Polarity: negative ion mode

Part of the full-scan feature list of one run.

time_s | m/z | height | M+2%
1127 | 159.886 | 6.1e0 | -
1127 | 130.891 | 4.1e0 | -
1128 | 379.781 | 7.1e0 | -
1128 | 129.884 | 7.1e0 | -
1128 | 162.985 | 6.4e0 | -
1128 | 128.923 | 5.1e0 | -
1128 | 144.898 | 4.1e0 | -
1129 | 100.951 | 5.1e0 | -
1129 | 498.739 | 4.1e0 | -
1130 | 164.896 | 1.0e1 | -
1130 | 101.939 | 7.1e0 | -
1131 | 132.864 | 9.0e0 | -
1132 | 570.726 | 5.1e0 | -
1132 | 498.739 | 4.1e0 | -
1132 | 206.969 | 1.4e1 | -
1133 | 134.868 | 9.3e0 | -
1133 | 186.869 | 4.1e0 | -
1134 | 130.896 | 5.1e0 | -
1135 | 118.990 | 7.1e0 | -
1135 | 105.932 | 5.8e0 | -
1135 | 171.879 | 5.1e0 | -
1137 | 115.922 | 5.4e0 | -
1138 | 148.905 | 7.3e0 | -
1138 | 424.772 | 6.1e0 | -
1138 | 129.879 | 6.1e0 | -
1138 | 469.800 | 5.1e0 | -
1139 | 162.982 | 9.1e0 | -
1139 | 229.020 | 5.1e0 | -
1140 | 173.873 | 2.1e1 | -
1140 | 146.937 | 2.7e1 | -
1140 | 116.926 | 1.4e1 | -
1141 | 190.927 | 2.1e1 | -
1141 | 164.899 | 6.1e0 | -
1141 | 229.020 | 5.1e0 | -
1141 | 132.866 | 6.1e0 | -
1142 | 137.008 | 4.6e1 | -
1142 | 178.973 | 1.1e1 | -
1144 | 190.924 | 2.0e1 | -
1144 | 162.895 | 1.0e1 | -
1145 | 136.910 | 5.6e0 | -
